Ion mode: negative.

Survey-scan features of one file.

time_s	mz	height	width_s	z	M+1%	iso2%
1111	309.146	8.9e3	13	1	15	-
1111	489.162	2.4e3	13	-	-	-
1111	363.166	2.2e3	13	-	-	-
1111	612.251	1.7e3	13	-	-	-
1113	444.091	1.7e3	119	-	-	-
1118	293.124	5.1e3	18	-	-	-
1118	361.112	1.4e3	15	-	-	-
1118	1050.297	1.3e3	32	-	-	-
1121	728.387	1.5e3	142	-	-	-
1123	341.088	3.1e3	76	1	12	-
1126	395.193	9.5e3	15	1	21	-
1126	507.136	8.6e3	15	1	20	-
1126	461.131	6.2e3	15	1	22	-
1126	455.098	4.3e3	15	-	-	-
1126	463.181	2.0e3	13	-	-	-
1126	575.124	1.8e3	13	-	-	-
1126	681.101	1.6e3	10	-	-	-
1126	117.697	1.6e3	10	-	-	-
1128	759.238	1.4e3	15	-	-	-
1133	417.141	2.5e3	13	-	-	-
1133	516.094	2.3e3	17	-	-	-
1133	607.137	1.9e3	60	1	30	-
1133	850.301	1.2e3	10	-	-	-
1136	475.147	3.4e3	17	-	-	-
1136	817.208	3.2e3	10	-	-	-
1138	403.125	3.1e3	14	-	-	-
1138	357.119	2.2e3	17	-	-	-
1138	485.062	1.7e3	12	-	-	-
1138	133.704	1.3e3	12	-	-	-
1141	575.074	7.8e3	14	1	21	58
1141	469.097	7.6e3	14	1	16	-
1141	709.201	6.6e3	14	1	36	-
1141	423.092	6.1e3	14	-	-	-
1141	391.081	3.9e3	12	-	-	-
1141	179.056	3.7e3	36	-	-	-
1141	704.216	3.1e3	14	-	-	-
1141	200.555	2.6e3	14	-	-	-
1141	711.218	2.5e3	9	-	-	-
1141	193.051	1.5e3	12	-	-	-
1141	491.080	1.3e3	12	-	-	-
1143	593.246	4.7e3	14	1	27	-
1143	681.207	2.6e3	11	-	-	-
1143	643.062	1.5e3	9	-	-	-
1143	445.135	1.2e3	16	-	-	-
1145	461.167	2.8e3	18	-	-	-
1147	471.172	2.4e3	26	-	-	-
1150	333.119	4.8e3	17	-	-	-
1150	529.157	1.9e3	9	-	-	-
1150	289.166	1.3e3	13	-	-	-
1152	433.172	2.2e3	29	-	-	-
1152	423.151	1.8e3	17	-	-	-
1152	439.086	1.7e3	17	-	-	-
1152	659.222	1.3e3	17	-	-	-
1154	361.070	9.9e3	15	-	-	-
1154	377.107	7.6e3	21	1	16	-
1154	461.068	6.8e3	17	-	-	-
1154	485.081	3.9e3	17	-	-	-
1154	423.061	2.4e3	28	-	-	-
1154	163.040	2.3e3	15	-	-	-
1154	419.118	2.2e3	17	-	-	-
1154	347.075	2.2e3	17	-	-	-
1154	274.166	2.1e3	15	-	-	-
1154	551.072	2.0e3	15	-	-	-
1154	154.560	1.7e3	17	-	-	-
1156	673.177	1.1e4	10	-	-	-
1156	589.215	1.1e4	15	1	27	-
1156	674.204	1.1e4	15	1	35	-
1156	701.172	1.0e4	15	-	-	-
1156	617.210	8.4e3	17	1	29	-
1156	483.084	5.8e3	19	-	-	-
1156	455.051	5.7e3	15	1	15	-
1156	567.045	5.7e3	17	1	32	74
1156	185.550	4.7e3	15	-	-	-
1156	677.231	4.5e3	12	-	-	-
1156	657.202	3.4e3	10	-	-	-
1156	363.067	3.4e3	12	-	-	-
1156	162.547	3.3e3	15	-	-	-
1156	549.220	3.3e3	15	-	-	-
1156	383.052	3.2e3	17	-	-	-
1156	505.157	3.2e3	19	-	-	-
1156	612.225	3.1e3	21	-	-	-
1156	696.186	3.0e3	23	-	-	-
1156	523.039	2.7e3	15	-	-	-
1156	405.019	2.2e3	15	-	-	-
1156	299.091	2.2e3	15	-	-	-
1156	741.164	1.9e3	10	-	-	-
1156	196.541	1.9e3	12	-	-	-
1156	939.493	1.8e3	21	-	-	-
1156	407.017	1.8e3	17	-	-	-
1156	409.055	1.8e3	17	-	-	-
1156	123.700	1.8e3	15	-	-	-
1156	699.213	1.8e3	12	-	-	-
1156	549.056	1.7e3	15	-	-	-
1156	433.014	1.6e3	58	-	-	-
1156	612.288	1.6e3	8	-	-	-
1156	1051.292	1.6e3	51	-	-	-
1156	763.143	1.2e3	8	-	-	-
1158	415.125	2.5e3	19	-	-	-
1158	705.226	2.4e3	12	1	69	-
1158	687.173	1.6e3	8	-	-	-
1158	445.095	1.5e3	21	-	-	-
1158	389.182	1.5e3	22	-	-	-
1158	471.024	1.4e3	15	-	-	-
1158	615.251	1.2e3	8	-	-	-
1160	713.268	8.1e3	12	1	34	-
1160	735.250	2.5e3	12	-	-	-
1160	177.046	1.2e3	66	-	-	-
1162	563.163	3.2e3	12	-	-	-
1162	533.152	2.7e3	73	-	-	-
1162	651.288	2.2e3	12	-	-	-
1162	727.247	1.9e3	12	-	-	-
1162	452.005	1.7e3	61	-	-	-
1162	484.050	1.3e3	47	-	-	-
1164	576.059	2.1e3	48	-	-	-
1164	577.051	1.4e3	36	-	-	-
1166	695.185	3.8e3	14	-	-	-
1166	583.204	3.6e3	61	-	-	-
1166	968.492	1.5e3	39	-	-	-
1166	471.127	1.4e3	16	-	-	-
1166	170.544	1.2e3	12	-	-	-
1168	607.137	1.2e4	16	1	29	56
1168	775.341	1.0e4	12	1	36	12
1168	193.584	8.7e3	16	2	21	-
1168	523.142	5.1e3	27	1	32	-
1168	736.277	4.8e3	16	1	32	-
1168	129.056	3.8e3	16	-	-	-
1168	797.323	3.2e3	12	-	-	-
1168	400.097	3.1e3	56	-	-	-
1168	215.140	2.9e3	16	-	-	-
1168	729.262	2.7e3	16	-	-	-
1168	409.076	2.5e3	14	-	-	-
1168	445.126	2.4e3	34	-	-	-
1168	567.231	2.2e3	20	-	-	-
1168	585.113	2.1e3	12	-	-	-
1168	162.954	1.9e3	33	-	-	-
1168	486.084	1.6e3	16	-	-	-
1168	561.058	1.5e3	14	-	-	-
1168	723.310	1.3e3	16	-	-	-
1168	619.022	1.3e3	39	-	-	-
1170	264.968	8.5e3	1670	-	-	-
1170	763.245	7.5e3	16	1	39	-
1170	789.320	7.4e3	14	1	43	-
1170	423.144	5.5e3	18	-	-	-
1170	629.119	5.0e3	20	1	28	65
1170	517.125	4.6e3	14	-	-	-
1170	750.256	2.9e3	14	-	-	-
1170	537.199	2.2e3	57	-	-	-
1170	569.236	1.9e3	14	-	-	-
1170	603.314	1.6e3	14	-	-	-
1170	409.149	1.5e3	23	-	-	-
1170	427.182	1.4e3	8	-	-	-
1170	469.091	1.3e3	14	-	-	-
1172	515.139	1.3e4	16	1	18	-
1172	401.146	1.3e4	16	1	18	-
1172	621.116	8.9e3	16	1	28	55
1172	437.123	4.8e3	14	-	-	-
1172	583.127	3.0e3	16	-	-	-
1172	689.104	2.2e3	18	-	-	-
1172	577.110	2.1e3	16	-	-	-
1172	439.119	1.9e3	12	-	-	-
1172	437.042	1.9e3	75	-	-	-
1172	425.140	1.6e3	16	-	-	-
1172	149.051	1.4e3	8	-	-	-
1172	663.028	1.2e3	70	-	-	-
1174	755.242	1.1e4	16	1	42	-
1174	365.182	4.6e3	12	-	-	-
1174	389.065	4.3e3	70	-	-	-
1174	223.576	3.4e3	14	-	-	-
1174	160.957	3.4e3	8	-	-	-
1174	703.202	2.5e3	56	-	-	-
1174	355.091	2.3e3	70	-	-	-
1176	431.120	3.4e3	66	-	-	-
1176	391.062	1.5e3	68	-	-	-
1178	707.185	1.2e4	51	1	38	9
1178	489.063	5.2e3	78	1	24	-
1178	363.143	1.5e3	11	-	-	-
1178	435.013	1.3e3	26	-	-	-
1180	573.058	1.2e4	75	1	26	57
1180	702.199	7.6e3	73	-	-	-
1180	595.040	6.5e3	70	1	26	72
1180	729.166	4.3e3	47	1	32	-
1180	724.181	3.1e3	45	-	-	-
1180	967.488	2.3e3	61	-	-	-
1180	391.044	1.3e3	34	-	-	-
1182	191.056	1.3e4	70	-	-	-
1182	375.070	1.2e4	78	1	21	-
1182	176.544	7.2e3	78	-	-	-
1182	117.697	3.5e3	70	-	-	-
1182	454.122	2.7e3	11	-	-	-
1182	443.058	1.8e3	58	-	-	-
1182	162.954	1.7e3	14	-	-	-
1182	415.010	1.6e3	47	-	-	-
1182	210.538	1.2e3	21	-	-	-
1185	483.046	5.7e3	73	-	-	-
1185	411.047	3.0e3	75	-	-	-
1185	321.146	2.4e3	16	-	-	-
1185	689.232	1.8e3	50	-	-	-
1185	382.115	1.2e3	9	-	-	-
1187	551.034	2.8e3	56	-	-	-
1187	351.073	1.9e3	52	-	-	-
1187	453.014	1.2e3	49	-	-	-
1189	557.051	1.3e3	63	-	-	-
1192	759.237	1.3e3	24	-	-	-
1194	248.961	1.7e3	39	-	-	-
1194	316.948	1.3e3	38	-	-	-
1194	668.254	1.2e3	65	-	-	-
1196	417.094	1.9e3	51	-	-	-
1196	593.174	1.6e3	17	-	-	-
1198	475.146	3.9e3	12	-	-	-
1198	423.151	3.6e3	38	-	-	-
1201	463.146	9.3e3	15	1	22	-
1201	335.135	9.0e3	50	1	13	-
1201	423.061	6.1e3	12	-	-	-
1201	160.957	3.6e3	36	-	-	-
1201	433.172	2.8e3	15	-	-	-
1201	531.134	1.8e3	15	-	-	-
1201	438.134	1.6e3	12	-	-	-
1201	361.151	1.3e3	19	-	-	-
1203	729.262	3.2e3	10	-	-	-
1203	174.956	1.9e3	201	-	-	-
1206	611.221	5.7e3	13	1	28	-
1206	567.194	5.0e3	46	1	27	-
1206	515.142	1.7e3	13	-	-	-
1206	629.120	1.5e3	18	-	-	-
1206	635.182	1.4e3	41	-	-	-
1209	472.246	2.9e3	13	-	-	-
1209	580.263	1.7e3	25	-	-	-
1209	406.209	1.3e3	15	-	-	-
1211	310.931	1.4e3	27	-	-	-
1214	403.162	4.0e3	18	1	17	-
1216	435.188	3.1e3	15	-	-	-
1216	623.184	2.7e3	44	-	-	-
1216	487.147	1.5e3	10	-	-	-
1216	180.973	1.4e3	72	-	-	-
1216	391.198	1.4e3	13	-	-	-
1216	499.181	1.3e3	18	-	-	-
1219	605.085	3.6e3	13	-	-	-
1219	571.168	3.0e3	12	-	-	-
1219	421.090	1.9e3	13	-	-	-
1219	469.133	1.9e3	26	-	-	-
1219	276.921	1.4e3	65	-	-	-
1221	385.115	1.5e4	13	1	17	-
1221	453.102	5.9e3	12	-	-	-
1221	607.082	2.5e3	12	-	-	-
1221	605.186	2.3e3	12	-	-	-
1221	475.147	1.3e3	13	-	-	-
1221	433.208	1.3e3	26	-	-	-
1224	401.146	1.2e4	30	1	17	-
1224	266.965	5.3e3	1583	-	-	-
1224	669.290	4.8e3	8	-	-	-
1224	757.168	1.9e3	14	-	-	-
1224	867.297	1.2e3	46	-	-	-
1225	117.697	1.3e4	7	-	-	-
1225	537.199	1.1e4	14	1	24	-
1225	739.211	7.8e3	13	1	38	-
1225	651.192	3.0e3	12	-	-	-
1225	1041.644	1.9e3	518	-	-	-
1225	759.166	1.6e3	12	-	-	-
1225	278.918	1.4e3	67	-	-	-
1225	242.104	1.2e3	22	-	-	-
1227	777.223	2.7e3	11	-	-	-
1229	724.181	1.3e4	16	1	30	-
1229	891.295	9.7e3	10	1	43	-
1229	596.043	8.5e3	16	-	-	-
1229	725.000	1.9e3	15	-	-	-
1229	191.020	1.5e3	13	-	-	-
1230	411.047	1.2e4	16	1	23	41
1230	437.041	9.2e3	21	-	-	-
1230	415.010	8.3e3	13	-	-	-
1230	755.242	8.2e3	16	1	50	-
1230	433.014	6.6e3	13	-	-	-
1230	619.021	3.3e3	19	-	-	-
1230	453.013	3.3e3	16	-	-	-
1230	140.359	3.2e3	9	-	-	-
1230	807.109	3.0e3	11	-	-	-
1230	456.994	2.7e3	18	-	-	-
1230	763.245	2.3e3	18	-	-	-
1230	353.075	2.3e3	14	-	-	-
1230	379.544	1.9e3	13	-	-	-
1230	353.058	1.7e3	11	-	-	-
1232	530.136	1.3e4	9	2	55	-
1232	1061.281	1.3e4	8	1	61	-
1232	533.152	1.1e4	13	1	19	-
1232	718.174	1.1e4	8	2	80	-
1232	235.730	1.1e4	9	3	33	-
1232	967.487	8.0e3	16	1	60	-
1232	769.106	7.7e3	9	-	-	-
1232	443.058	7.6e3	16	-	-	-
1232	210.538	7.0e3	11	-	-	-
1232	364.584	6.3e3	9	-	-	-
1232	452.005	5.9e3	16	-	-	-
1232	761.103	5.7e3	8	-	-	-
1232	797.154	5.5e3	13	-	-	-
1232	739.283	5.0e3	15	1	41	-
1232	407.008	4.9e3	15	-	-	-
1232	391.044	4.0e3	16	-	-	-
1232	743.278	3.7e3	8	-	-	-
1232	839.276	3.6e3	9	-	-	-
1232	729.668	3.5e3	8	-	-	-
1232	454.996	3.2e3	11	-	-	-
1232	485.178	3.1e3	11	-	-	-
1232	187.535	2.9e3	17	-	-	-
1232	438.066	2.6e3	11	-	-	-
1232	498.011	2.6e3	16	-	-	-
1232	659.008	2.5e3	19	-	-	-
1232	286.529	2.0e3	13	-	-	-
1232	483.083	2.0e3	17	-	-	-
1232	618.181	2.0e3	11	-	-	-
1232	460.009	1.9e3	19	-	-	-
1233	541.127	1.3e4	9	2	48	-
1233	617.210	1.1e4	11	1	28	-
1233	467.081	1.1e4	9	-	-	-
1233	551.034	8.5e3	18	1	34	-
1233	309.119	8.4e3	16	-	-	-
1233	315.109	6.5e3	16	-	-	-
1233	760.096	6.3e3	11	-	-	-
1233	745.138	6.2e3	11	1	30	-
1233	435.012	5.9e3	13	-	-	-
1233	791.137	5.8e3	13	1	61	-
1233	207.051	5.5e3	262	-	-	-
1233	199.547	4.8e3	13	-	-	-
1233	451.064	4.5e3	17	-	-	-
1233	557.051	4.2e3	20	-	-	-
1233	461.015	4.1e3	20	-	-	-
1233	657.011	4.0e3	19	-	-	-
1233	751.148	4.0e3	11	-	-	-
1233	549.109	3.8e3	9	-	-	-
1233	663.028	3.4e3	20	-	-	-
1233	771.105	3.3e3	8	-	-	-
1233	731.145	3.1e3	9	-	-	-
1233	705.169	3.1e3	11	-	-	-
1233	707.214	2.8e3	11	-	-	-
1233	521.001	2.6e3	19	-	-	-
1233	353.099	2.3e3	14	-	-	-
1233	710.207	2.0e3	20	-	-	-
1233	224.763	1.3e3	209	-	-	-
1233	353.106	1.2e3	15	-	-	-
1235	741.263	6.4e3	18	-	-	-
1235	577.051	5.1e3	15	-	-	-
1235	351.072	4.9e3	17	-	-	-
1235	499.019	4.0e3	16	-	-	-
1235	417.008	3.1e3	19	-	-	-
1235	596.199	2.8e3	11	-	-	-
1235	507.013	2.4e3	6	-	-	-
1235	665.025	2.3e3	19	-	-	-
1235	353.069	1.4e3	20	-	-	-
1236	160.957	4.1e3	28	-	-	-
1236	162.954	2.4e3	60	-	-	-
1236	505.029	2.2e3	20	-	-	-
1236	248.973	2.0e3	73	-	-	-
1236	465.102	1.7e3	23	-	-	-
1236	473.017	1.6e3	14	-	-	-
1236	377.107	1.5e3	20	-	-	-
1236	222.765	1.4e3	103	-	-	-
1238	777.246	2.6e3	9	-	-	-
1240	689.231	5.5e3	18	1	28	-
1240	711.214	1.6e3	18	-	-	-
1240	421.165	1.5e3	16	-	-	-
1240	242.104	1.4e3	15	-	-	-
1242	577.071	1.6e3	15	-	-	-
1244	445.133	5.3e3	13	-	-	-
1244	160.957	3.2e3	16	-	-	-
1244	759.238	2.2e3	9	-	-	-
1249	523.142	1.9e3	9	-	-	-
1249	629.119	1.5e3	14	-	-	-
1249	736.277	1.4e3	9	-	-	-
1251	381.141	9.7e3	14	1	16	-
1251	555.105	7.6e3	14	1	22	70
1251	455.154	7.0e3	16	1	21	-
1251	671.279	5.5e3	12	-	-	-
1251	684.246	4.3e3	14	1	29	-
1251	559.372	3.9e3	14	1	36	-
1251	723.309	3.6e3	9	-	-	-
1251	577.087	3.6e3	12	-	-	-
1251	471.110	3.6e3	14	-	-	-
1251	167.568	3.4e3	14	-	-	-
1251	607.137	3.3e3	16	-	-	-
1251	371.112	3.0e3	14	-	-	-
1251	193.584	2.3e3	16	-	-	-
1251	557.165	1.9e3	14	-	-	-
1251	693.261	1.9e3	12	-	-	-
1251	173.082	1.8e3	12	-	-	-
1251	743.155	1.5e3	14	-	-	-
1251	745.292	1.4e3	9	-	-	-
1253	403.123	1.5e4	17	1	16	-
1253	635.182	5.7e3	12	-	-	-
1253	359.135	2.6e3	14	-	-	-
1253	521.188	2.6e3	14	-	-	-
1253	465.093	2.5e3	17	-	-	-
1253	579.084	2.3e3	19	-	-	-
1253	741.159	2.0e3	12	-	-	-
1253	691.248	1.8e3	14	-	-	-
1253	393.094	1.7e3	12	-	-	-
1253	497.131	1.7e3	10	-	-	-
1253	533.081	1.4e3	12	-	-	-
1253	111.712	1.3e3	14	-	-	-
1256	325.093	5.8e3	17	-	-	-
1258	495.170	3.6e3	12	1	20	-
1258	381.177	3.1e3	12	-	-	-
1258	601.148	2.3e3	13	-	-	-
